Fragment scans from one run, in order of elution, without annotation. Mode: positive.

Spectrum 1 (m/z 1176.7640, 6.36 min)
554.3175|9999 / 469.2642|4860 / 555.3203|3061 / 409.2787|1798 / 370.1954|1542 / 470.2679|1319 / 962.5938|1095 / 553.3326|936 / 567.3489|642 / 568.3377|615

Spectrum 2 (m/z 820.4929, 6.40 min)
270.1448|9999 / 383.2280|6855 / 468.2806|4077 / 271.1324|2054 / 384.2225|1985 / 469.2754|1706 / 256.1291|1594 / 369.2121|1300 / 370.1971|1174 / 257.1135|933

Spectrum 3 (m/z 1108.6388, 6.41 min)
667.3781|9999 / 440.2491|8110 / 823.4671|7963 / 454.2654|5634 / 355.1962|5585 / 738.4127|5087 / 824.4716|3506 / 668.3804|3484 / 739.4167|2541 / 441.2509|2109

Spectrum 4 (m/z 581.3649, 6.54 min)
270.1442|9999 / 383.2271|2214 / 142.0889|1782 / 101.0762|1614 / 271.1471|1421 / 242.1499|1016 / 214.1557|743 / 114.0955|609 / 384.2302|507 / 355.2332|505

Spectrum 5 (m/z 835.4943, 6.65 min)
271.1286|9999 / 384.2120|8202 / 469.2651|5087 / 282.1814|1842 / 385.2153|1764 / 367.2318|1694 / 272.1315|1449 / 142.0901|1265 / 470.2688|1161 / 356.2158|1139

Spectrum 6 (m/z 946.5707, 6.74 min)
769.4828|9999 / 770.4854|4021 / 837.4835|3601 / 752.4319|3571 / 341.1808|3188 / 667.3786|3042 / 454.2646|2566 / 838.4869|1837 / 753.4332|1604 / 282.1806|1390

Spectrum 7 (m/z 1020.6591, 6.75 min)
1020.6603|9999 / 774.5112|370 / 775.5134|187 / 1018.6402|177 / 960.6350|122 / 468.2826|103 / 776.5222|93 / 961.6488|75 / 454.2669|68 / 369.2147|56

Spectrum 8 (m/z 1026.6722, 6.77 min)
467.3211|9999 / 368.2534|9447 / 524.3436|8905 / 637.4286|3217 / 340.2580|2778 / 390.2478|2729 / 468.3253|2646 / 525.3456|2597 / 369.2569|2030 / 560.3532|2009

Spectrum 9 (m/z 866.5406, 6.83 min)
626.4232|9999 / 454.2640|7167 / 681.3932|4973 / 369.2122|4502 / 381.2488|3857 / 627.4260|3444 / 468.2809|2678 / 509.3069|2435 / 296.1961|2292 / 837.4862|2074

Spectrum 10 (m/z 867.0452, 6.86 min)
626.4235|9999 / 454.2651|7870 / 681.3943|5805 / 369.2130|5302 / 381.2483|4099 / 627.4250|3330 / 468.2797|2705 / 296.1973|2510 / 509.3079|2335 / 455.2687|2258

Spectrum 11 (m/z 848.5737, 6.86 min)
848.5742|9999 / 375.2516|2807 / 602.4294|2363 / 184.0757|2071 / 355.1967|1241 / 603.4235|1109 / 440.2456|965 / 788.5594|922 / 376.2539|804 / 285.1484|691

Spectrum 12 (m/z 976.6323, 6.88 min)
976.6321|9999 / 730.4857|830 / 731.4874|349 / 383.2260|189 / 270.1443|177 / 482.2980|160 / 353.2170|157 / 567.3517|135 / 409.2805|121 / 568.3398|110

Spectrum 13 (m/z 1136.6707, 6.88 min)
468.2808|9999 / 695.4082|5991 / 369.2112|3496 / 851.5021|3247 / 469.2844|3015 / 766.4475|2922 / 696.4111|2400 / 852.5027|1562 / 767.4518|1290 / 596.3399|1155

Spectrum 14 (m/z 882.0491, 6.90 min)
468.2801|9999 / 626.4224|8798 / 695.4088|4921 / 369.2122|4321 / 627.4247|3003 / 270.1446|2676 / 469.2827|2617 / 381.2488|2612 / 454.2658|2558 / 696.4116|2164

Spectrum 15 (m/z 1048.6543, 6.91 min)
1048.6577|9999 / 1004.6678|3759 / 1005.6699|1979 / 944.6412|1112 / 758.5158|737 / 1006.6731|603 / 945.6463|500 / 1046.6841|420 / 759.5175|341 / 962.6583|214

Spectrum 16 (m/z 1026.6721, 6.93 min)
368.2541|9999 / 467.3208|8383 / 524.3427|7148 / 1022.6631|4746 / 284.3299|4462 / 340.2566|2978 / 468.3244|2885 / 255.1697|2832 / 525.3464|2632 / 390.2491|2622

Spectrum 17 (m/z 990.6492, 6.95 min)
990.6489|9999 / 988.6370|1083 / 744.4969|698 / 745.5038|265 / 930.6292|237 / 377.3163|140 / 355.1958|112 / 381.2441|110 / 931.6349|109 / 201.1609|106

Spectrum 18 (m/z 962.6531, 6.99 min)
962.6531|9999 / 758.5162|603 / 759.5249|208 / 451.2874|178 / 508.3149|145 / 366.2404|142 / 468.2836|115 / 369.2118|95 / 256.1294|91 / 368.2547|73

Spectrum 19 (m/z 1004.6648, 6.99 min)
1002.6505|9999 / 1004.6638|7841 / 440.2488|1294 / 758.5147|992 / 355.1978|962 / 667.3778|865 / 756.5034|793 / 381.2507|581 / 211.1468|504 / 296.1955|451

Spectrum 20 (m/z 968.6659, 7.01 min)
354.2379|9999 / 453.3056|8944 / 510.3278|7270 / 326.2431|2683 / 511.3319|2213 / 454.3099|2076 / 355.2414|1980 / 241.1546|1777 / 623.4128|1566 / 346.2584|1496

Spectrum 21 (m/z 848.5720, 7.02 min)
184.0749|9999 / 848.5710|5937 / 602.4209|1350 / 497.2836|875 / 603.4273|657 / 185.0766|544 / 377.2651|539 / 788.5539|425 / 355.1956|272 / 270.1463|190

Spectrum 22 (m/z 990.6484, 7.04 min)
990.6490|9999 / 744.5006|530 / 745.5024|250 / 930.6280|178 / 988.6318|167 / 931.6271|99 / 746.4989|55

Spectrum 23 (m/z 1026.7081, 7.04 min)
368.2531|9999 / 467.3224|9896 / 524.3437|9398 / 637.4278|3078 / 340.2586|2942 / 525.3484|2793 / 468.3228|2622 / 369.2563|2539 / 390.2823|2529 / 270.2169|2059

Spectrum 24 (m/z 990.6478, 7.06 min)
990.6496|9999 / 744.5013|493 / 745.5010|234 / 930.6276|146 / 931.6308|95 / 746.5106|54

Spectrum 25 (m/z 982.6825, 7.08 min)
368.2536|9999 / 467.3216|9018 / 524.3429|7792 / 340.2589|3217 / 468.3245|2368 / 525.3460|2280 / 637.4280|2185 / 369.2567|2052 / 255.1702|1941 / 346.2578|1691

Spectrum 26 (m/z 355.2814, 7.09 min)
338.3763|9999 / 355.2797|7421 / 296.3312|6791 / 184.0743|3776 / 339.3824|2732 / 297.3387|1725 / 206.1938|1066 / 282.3177|855 / 230.1370|651 / 353.3688|510

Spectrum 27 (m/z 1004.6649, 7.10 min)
1004.6642|9999 / 1002.6492|3264 / 758.5132|655 / 454.2637|352 / 944.6421|274 / 759.5184|214 / 756.4957|195 / 296.1959|191 / 381.2466|169 / 355.1946|164

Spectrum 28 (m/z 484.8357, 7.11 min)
270.2172|9999 / 355.2698|5707 / 184.1342|4428 / 469.3297|3601 / 468.3523|3332 / 255.1713|2484 / 368.2538|2342 / 127.1163|2175 / 213.1965|1675 / 185.1319|1672

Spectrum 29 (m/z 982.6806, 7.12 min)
368.2538|9999 / 524.3439|6552 / 467.3214|4907 / 340.2583|3198 / 366.2379|3169 / 270.2173|2729 / 465.3054|2605 / 255.1704|2290 / 369.2583|2289 / 346.2589|1992

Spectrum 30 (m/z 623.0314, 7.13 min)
623.0322|9999 / 540.0059|9802 / 477.9885|3986 / 558.0166|3359 / 393.9717|2201 / 475.9949|2120 / 455.9865|1962 / 413.9759|1620 / 415.9714|1294 / 541.0054|1113

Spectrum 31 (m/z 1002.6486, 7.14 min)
1002.6490|9999 / 756.5020|656 / 758.5157|486 / 757.5043|243 / 942.6337|157 / 759.5223|136 / 944.6448|130 / 368.2553|113 / 467.3220|106 / 440.2474|99

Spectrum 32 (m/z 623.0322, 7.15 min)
540.0056|9999 / 623.0320|9964 / 477.9875|4091 / 558.0152|3284 / 475.9940|2170 / 393.9695|2153 / 455.9858|2061 / 413.9762|1428 / 415.9720|1383 / 331.9535|1278

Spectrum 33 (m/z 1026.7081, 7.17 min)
467.3227|9999 / 368.2542|9633 / 524.3432|7909 / 340.2577|3178 / 468.3264|2702 / 525.3492|2408 / 637.4321|2394 / 270.2167|2290 / 255.1707|1970 / 390.2847|1968

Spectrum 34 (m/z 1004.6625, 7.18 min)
1004.6652|9999 / 1002.6505|3156 / 758.5159|441 / 759.5182|241 / 756.5026|156 / 944.6399|152 / 730.4851|112 / 467.3199|110 / 945.6428|110 / 368.2528|103

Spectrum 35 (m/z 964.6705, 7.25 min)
368.2531|9999 / 467.3221|7572 / 524.3428|5712 / 340.2581|3051 / 255.1702|2409 / 468.3241|1983 / 369.2575|1905 / 328.2465|1899 / 525.3463|1561 / 637.4271|1319

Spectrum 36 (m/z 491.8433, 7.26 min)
270.2180|9999 / 369.2846|4287 / 184.1344|3520 / 255.1714|2241 / 368.2529|2171 / 143.1212|2114 / 213.1971|1911 / 482.3691|1695 / 127.1151|1664 / 271.2203|1606

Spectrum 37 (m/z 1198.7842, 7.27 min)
510.3261|9999 / 453.3066|8022 / 576.3755|4719 / 623.4133|4274 / 368.2523|3552 / 511.3336|2986 / 746.4805|2130 / 624.4188|2099 / 354.2396|1883 / 454.3083|1666

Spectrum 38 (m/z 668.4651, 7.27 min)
142.0292|9999 / 650.4558|9413 / 651.4542|3798 / 632.4440|2998 / 652.4613|1082 / 633.4483|1023 / 191.1803|1019 / 133.1073|565 / 203.1773|502 / 219.2145|496

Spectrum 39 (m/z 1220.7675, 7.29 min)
1220.7653|9999 / 1176.7764|915 / 744.4910|764 / 1177.7833|640 / 184.0757|637 / 323.1949|393 / 766.5357|359 / 455.2517|311 / 1117.7433|269 / 723.5035|250

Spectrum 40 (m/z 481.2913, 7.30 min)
481.2906|9999 / 355.2234|5561 / 356.2266|1286 / 373.2339|190 / 357.2306|156

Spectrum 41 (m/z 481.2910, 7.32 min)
481.2899|9999 / 355.2236|6059 / 356.2257|1730 / 357.2252|242 / 373.2343|209 / 133.1045|92 / 109.1060|86 / 171.1140|67

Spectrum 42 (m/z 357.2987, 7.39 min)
206.1931|9999 / 184.0752|9535 / 121.1054|9379 / 135.1204|8261 / 109.1073|7934 / 247.2421|7719 / 107.0922|6733 / 265.2506|6210 / 149.1360|3859 / 95.0910|3791

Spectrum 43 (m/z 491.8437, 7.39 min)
270.2167|9999 / 369.2838|2634 / 184.1343|2151 / 213.1954|1832 / 368.2499|1423 / 482.3684|1294 / 271.2191|1255 / 255.1706|1244 / 143.1222|1170 / 451.3152|1122

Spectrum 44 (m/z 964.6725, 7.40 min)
368.2553|9999 / 467.3229|8310 / 524.3456|6435 / 340.2582|4375 / 369.2577|3291 / 255.1674|2946 / 328.2498|2802 / 468.3258|2361 / 525.3446|2018 / 453.3016|1842

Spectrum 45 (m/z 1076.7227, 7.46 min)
1076.7233|9999 / 758.5140|527 / 1074.7059|389 / 759.5151|359 / 567.3462|231 / 944.6385|145 / 482.3085|113 / 368.2554|106 / 383.2287|106 / 1018.6786|88

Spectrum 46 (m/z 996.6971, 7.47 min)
382.2688|9999 / 481.3366|7314 / 538.3582|6547 / 368.2543|3364 / 354.2736|3235 / 269.1849|3149 / 467.3205|2456 / 383.2714|2450 / 482.3398|2442 / 510.3260|2027

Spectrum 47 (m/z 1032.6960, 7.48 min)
1032.6959|9999 / 1030.6821|832 / 758.5180|650 / 944.6462|392 / 759.5180|308 / 945.6423|186 / 368.2563|71 / 760.5263|68 / 946.6433|61 / 808.5770|57

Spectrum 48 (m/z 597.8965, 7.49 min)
270.2169|9999 / 368.2521|5839 / 255.1702|3772 / 340.2610|2727 / 467.3233|2622 / 184.1340|2293 / 143.1214|2215 / 369.2781|2018 / 231.2072|1629 / 151.1138|1545

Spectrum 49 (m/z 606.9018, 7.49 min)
270.2177|9999 / 368.2533|4619 / 369.2822|3867 / 184.1349|3318 / 255.1707|3283 / 467.3195|2722 / 127.1158|2395 / 553.4068|2309 / 151.1146|2229 / 271.2203|2179

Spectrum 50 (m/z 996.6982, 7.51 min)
510.3269|9999 / 368.2532|9008 / 453.3050|8691 / 511.3310|3083 / 623.4123|3015 / 340.2584|2710 / 454.3090|2195 / 369.2556|2053 / 255.1696|1561 / 374.2886|1374

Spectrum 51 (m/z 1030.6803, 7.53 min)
1030.6810|9999 / 758.5179|709 / 759.5259|351 / 524.3428|235 / 944.6403|225 / 368.2579|198 / 756.4952|180 / 467.3206|160 / 945.6493|146 / 525.3445|120

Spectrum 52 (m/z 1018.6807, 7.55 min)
1018.6812|9999 / 744.5012|286 / 772.5308|224 / 745.5004|110 / 773.5356|76 / 930.6249|68 / 958.6534|68

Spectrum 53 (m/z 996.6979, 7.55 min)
368.2536|9999 / 453.3066|8549 / 510.3281|8178 / 382.2679|5400 / 467.3211|4890 / 481.3367|4826 / 354.2375|4668 / 538.3603|3742 / 340.2580|3491 / 255.1715|3037

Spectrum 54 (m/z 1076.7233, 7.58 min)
1076.7244|9999 / 593.2731|952 / 758.5202|401 / 594.2764|333 / 1074.7074|164 / 567.3521|149 / 759.5255|125 / 454.2585|106 / 944.6373|102 / 945.6302|100

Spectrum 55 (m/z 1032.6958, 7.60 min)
1032.6964|9999 / 1030.6835|853 / 593.2754|671 / 758.5157|471 / 944.6459|280 / 759.5141|190 / 594.2811|177 / 945.6528|160 / 760.5190|56 / 595.2797|52

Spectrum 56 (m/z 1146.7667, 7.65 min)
1146.7648|9999 / 467.3221|1681 / 368.2499|1346 / 524.3483|1143 / 637.4252|1114 / 468.3295|1049 / 758.5127|962 / 1032.6941|936 / 539.3211|864 / 454.2643|813

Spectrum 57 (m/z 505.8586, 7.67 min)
270.2177|9999 / 369.2853|3423 / 184.1348|3359 / 143.1217|1835 / 255.1685|1710 / 157.1364|1681 / 368.2515|1540 / 127.1156|1525 / 213.1985|1197 / 482.3692|1175

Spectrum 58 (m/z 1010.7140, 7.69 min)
467.3210|9999 / 368.2528|9989 / 524.3428|8842 / 340.2575|3208 / 468.3239|2971 / 637.4283|2724 / 525.3473|2717 / 255.1704|1996 / 369.2568|1996 / 270.2166|1915

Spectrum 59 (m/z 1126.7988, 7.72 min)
467.3215|9999 / 524.3428|8749 / 368.2533|7226 / 637.4283|4050 / 468.3260|2776 / 270.2168|2391 / 525.3462|2329 / 736.5345|2282 / 490.3722|2065 / 340.2577|1805

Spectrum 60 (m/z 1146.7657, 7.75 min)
1146.7621|9999 / 411.3214|950 / 368.2494|521 / 524.3469|475 / 758.5306|471 / 467.3260|444 / 637.4257|329 / 525.3465|318 / 1033.6576|315 / 1032.6958|308

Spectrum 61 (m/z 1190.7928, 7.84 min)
1190.7930|9999 / 567.3480|428 / 1188.7773|425 / 758.5185|421 / 510.3302|197 / 482.2997|177 / 568.3380|175 / 574.3973|145 / 453.3044|138 / 759.5179|119

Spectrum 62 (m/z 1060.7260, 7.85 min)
1060.7288|9999 / 467.3217|3979 / 524.3444|3916 / 368.2544|3838 / 1058.7114|1461 / 340.2565|1201 / 637.4289|1161 / 428.3365|879 / 255.1718|729 / 758.5129|648

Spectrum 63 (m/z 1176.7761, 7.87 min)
1176.7759|9999 / 567.3509|787 / 744.4989|355 / 482.3004|319 / 568.3503|276 / 603.5421|263 / 553.3416|239 / 510.3354|229 / 604.5361|223 / 554.3330|218

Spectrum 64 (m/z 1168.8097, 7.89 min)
524.3436|9999 / 467.3217|9355 / 368.2532|6376 / 637.4276|5629 / 532.3837|4724 / 468.3246|2927 / 525.3466|2915 / 702.4898|2275 / 638.4307|2107 / 340.2587|1631

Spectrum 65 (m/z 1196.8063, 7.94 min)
510.3278|9999 / 453.3058|7973 / 574.3932|4946 / 623.4127|4941 / 368.2527|3659 / 511.3303|3413 / 744.5015|2450 / 624.4172|1770 / 354.2381|1654 / 454.3084|1516

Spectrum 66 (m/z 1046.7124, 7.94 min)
1046.7135|9999 / 341.1301|626 / 409.1926|521 / 744.4917|312 / 772.5170|215 / 245.1129|212 / 577.3167|181 / 745.4868|175 / 455.2627|165 / 590.5696|157

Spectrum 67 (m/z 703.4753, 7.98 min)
184.0756|9999 / 615.3862|7421 / 527.2982|5185 / 463.2673|4694 / 335.2191|4209 / 209.1151|4155 / 597.3763|3703 / 486.2927|3474 / 303.1554|3396 / 391.2433|3396

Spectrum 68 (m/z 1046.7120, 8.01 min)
1046.7135|9999 / 744.5034|851 / 469.3363|501 / 527.3401|462 / 468.3349|428 / 341.1346|392 / 409.1940|377 / 215.1826|367 / 745.5094|344 / 197.0813|336

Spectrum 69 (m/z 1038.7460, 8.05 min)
368.2527|9999 / 524.3420|9843 / 467.3208|9701 / 340.2592|3615 / 255.1701|2917 / 525.3438|2883 / 468.3220|2759 / 369.2556|2329 / 637.4239|1964 / 402.3182|1904

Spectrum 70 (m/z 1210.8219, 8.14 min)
467.3231|9999 / 524.3430|9657 / 368.2536|6498 / 574.3950|6113 / 637.4317|3989 / 744.5009|3444 / 468.3292|2951 / 525.3467|2688 / 270.2153|2461 / 369.2581|2202

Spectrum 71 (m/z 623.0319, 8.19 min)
540.0057|9999 / 623.0315|9628 / 477.9875|3904 / 558.0173|2901 / 475.9943|2184 / 393.9697|2083 / 455.9861|1883 / 413.9768|1725 / 415.9733|1544 / 331.9534|1412

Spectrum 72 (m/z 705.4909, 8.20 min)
223.1316|9999 / 617.4017|9525 / 463.2645|7436 / 184.0757|6669 / 351.1761|5952 / 139.0398|5532 / 211.0579|5302 / 391.2452|3413 / 618.4047|3410 / 267.1215|3232

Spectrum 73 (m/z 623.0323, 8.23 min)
623.0314|9999 / 540.0057|9564 / 477.9873|4047 / 558.0151|2935 / 393.9719|2209 / 455.9871|2023 / 475.9929|1988 / 463.3388|1568 / 415.9715|1332 / 413.9764|1311

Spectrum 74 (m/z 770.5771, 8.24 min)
280.2630|9999 / 184.0754|7280 / 572.5038|2705 / 281.2659|2386 / 275.2384|2334 / 274.2498|2163 / 263.2361|1979 / 292.2627|1904 / 257.2273|1637 / 573.5063|1510

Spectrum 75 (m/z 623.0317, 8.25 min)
623.0311|9999 / 540.0057|9899 / 477.9901|3890 / 558.0164|3198 / 393.9696|2425 / 475.9926|2336 / 455.9872|2242 / 415.9735|1572 / 413.9747|1451 / 331.9511|1221

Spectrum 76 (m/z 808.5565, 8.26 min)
184.0767|9999 / 808.5573|9384 / 201.0387|7924 / 346.2706|6572 / 203.0538|5429 / 146.9839|5234 / 416.3111|4692 / 609.3813|3178 / 580.3466|2876 / 312.1176|2780

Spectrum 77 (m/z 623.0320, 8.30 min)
540.0059|9999 / 623.0319|9999 / 477.9899|3893 / 558.0188|3379 / 475.9920|2949 / 393.9699|2288 / 455.9864|2138 / 413.9758|1441 / 415.9722|1311 / 620.7066|1271

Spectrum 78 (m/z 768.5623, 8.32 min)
418.3299|9999 / 280.2632|6884 / 184.0751|4616 / 263.2357|4533 / 290.2458|3928 / 138.0950|3894 / 436.3411|3486 / 419.3336|2917 / 598.3950|2531 / 570.4871|1943

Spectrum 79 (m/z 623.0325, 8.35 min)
623.0320|9999 / 540.0056|9435 / 477.9890|4215 / 558.0167|2909 / 393.9694|2198 / 475.9926|1978 / 455.9875|1738 / 415.9705|1297 / 413.9755|1120 / 331.9535|1118

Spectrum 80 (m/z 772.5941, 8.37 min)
300.2893|9999 / 184.0746|8500 / 275.2376|5585 / 292.2628|4399 / 274.2536|3664 / 574.5159|3513 / 257.2260|2983 / 280.2631|2690 / 592.5292|2175 / 301.2934|1719

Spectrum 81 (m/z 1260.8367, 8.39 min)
1260.8340|9999 / 758.5186|473 / 759.5313|231 / 602.4272|187 / 525.3400|153 / 468.3315|146 / 736.5383|123 / 638.4345|121 / 467.3284|120 / 603.4158|119

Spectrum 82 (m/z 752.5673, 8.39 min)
275.2368|9999 / 274.2527|9989 / 280.2632|8002 / 413.2655|6943 / 257.2279|6850 / 554.4962|5419 / 292.2652|4431 / 184.0728|4209 / 245.2270|3266 / 145.1038|3191

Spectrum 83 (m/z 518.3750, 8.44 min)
361.1914|9999 / 417.2545|4004 / 305.1296|3095 / 362.1960|2088 / 473.3174|1366 / 418.2594|1132 / 249.0675|606 / 306.1322|484 / 474.3176|373 / 363.1960|291

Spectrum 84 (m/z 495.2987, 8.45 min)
495.2989|9999 / 95.0903|88 / 363.1971|66 / 240.2662|54 / 215.1351|52

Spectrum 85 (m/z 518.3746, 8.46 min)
361.1916|9999 / 417.2540|4052 / 362.1956|2993 / 305.1306|2395 / 473.3178|1164 / 418.2578|906 / 306.1330|648 / 249.0687|543 / 474.3209|338 / 270.3138|221

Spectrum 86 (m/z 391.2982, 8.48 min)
268.1820|9999 / 253.1589|2514 / 391.2971|2302 / 269.1856|1626 / 123.1200|1035 / 149.0257|901 / 224.1550|868 / 195.1163|824 / 267.1771|679 / 171.1192|534

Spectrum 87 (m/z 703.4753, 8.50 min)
573.3401|9999 / 333.2039|6518 / 574.3423|3178 / 389.2286|2793 / 184.0743|1567 / 334.2065|1411 / 700.4471|1316 / 263.1265|1251 / 390.2319|1231 / 703.4780|1163

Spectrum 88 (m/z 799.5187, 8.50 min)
799.5192|9999 / 184.0749|4306 / 315.1045|1733 / 559.3077|839 / 267.1929|437 / 507.3984|307 / 340.3934|255 / 333.1171|254 / 653.4639|244 / 316.1103|225

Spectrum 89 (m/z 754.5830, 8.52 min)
274.2527|9999 / 275.2392|6869 / 257.2270|5414 / 245.2258|3115 / 184.0751|3051 / 556.5084|2785 / 292.2634|2739 / 574.5197|1861 / 300.2906|1548 / 145.1038|1470

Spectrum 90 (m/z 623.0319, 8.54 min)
540.0053|9999 / 623.0312|9670 / 477.9877|3934 / 558.0178|3403 / 475.9945|2152 / 455.9864|1943 / 393.9706|1791 / 413.9769|1402 / 331.9529|1293 / 415.9733|1248

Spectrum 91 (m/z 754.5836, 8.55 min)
184.0734|9999 / 274.2529|4660 / 275.2383|3349 / 257.2277|2715 / 245.2272|2268 / 145.1045|1238 / 300.2858|1172 / 193.1970|1105 / 164.0122|1084 / 574.5235|1009

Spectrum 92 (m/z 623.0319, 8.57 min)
623.0324|9999 / 540.0057|9196 / 477.9890|3940 / 558.0159|3512 / 475.9944|2307 / 393.9708|2176 / 455.9876|1833 / 415.9722|1419 / 413.9757|1357 / 620.7084|1301

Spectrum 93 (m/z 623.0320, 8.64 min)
312.3254|9999 / 540.0057|7120 / 623.0325|7089 / 477.9892|3038 / 558.0168|2537 / 313.3278|2142 / 393.9708|1661 / 475.9941|1433 / 413.9759|1244 / 455.9866|1215

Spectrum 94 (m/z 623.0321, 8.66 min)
312.3257|9999 / 623.0327|5549 / 540.0058|5422 / 313.3291|1987 / 477.9888|1923 / 558.0156|1830 / 393.9719|1246 / 475.9917|1201 / 455.9860|906 / 415.9719|898

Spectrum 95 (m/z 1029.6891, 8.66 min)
941.6041|9999 / 1029.6840|9398 / 942.5971|4323 / 629.3636|4296 / 781.4823|3977 / 571.3558|3762 / 739.4705|3447 / 669.4008|3398 / 643.3858|2961 / 333.2060|2949

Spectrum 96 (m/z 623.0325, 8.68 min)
540.0054|9999 / 623.0311|9176 / 477.9879|4181 / 558.0172|3061 / 393.9695|2074 / 455.9879|1949 / 475.9929|1771 / 413.9745|1592 / 620.7051|1540 / 415.9733|1450

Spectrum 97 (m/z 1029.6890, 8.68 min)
1029.6854|9999 / 941.5958|6811 / 901.5628|3784 / 629.3649|3610 / 755.4693|3364 / 741.4629|2842 / 589.3297|2739 / 643.3798|2634 / 814.4731|2502 / 813.4778|2402

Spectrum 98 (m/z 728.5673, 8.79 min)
184.0749|9999 / 276.2682|9540 / 589.5530|2741 / 277.2712|2058 / 272.2569|1586 / 259.2421|1577 / 530.4930|1346 / 294.2776|978 / 590.5576|933 / 339.2893|844

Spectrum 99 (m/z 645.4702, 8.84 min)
557.3784|9999 / 405.2607|4934 / 645.4746|4069 / 516.3759|3510 / 558.3871|3501 / 209.1140|2939 / 335.2172|2727 / 277.2156|2697 / 543.3684|2568 / 211.0579|2539

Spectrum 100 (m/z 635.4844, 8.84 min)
547.3952|9999 / 395.2740|4760 / 213.0752|4738 / 635.4824|3457 / 617.4709|3117 / 548.3978|3012 / 618.4788|1472 / 409.2887|1389 / 396.2789|1261 / 451.3345|1110

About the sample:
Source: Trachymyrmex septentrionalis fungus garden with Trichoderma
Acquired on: impact
Study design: Extracts of Trachymyrmex septentrionalis fungus garden and ants (adults, and treated groups) colonized or treated with three Trichoderma strains, compared with PBS control. The design aims to profile metabolites produced by Trichoderma in fungus gardens.
Extract: dichloromethane-methanol 2:1
Material: fungus garden
Treatment: Trichoderma sp. JKS1884
Study: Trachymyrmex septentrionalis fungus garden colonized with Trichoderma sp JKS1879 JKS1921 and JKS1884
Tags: Fungus garden, Trichoderma
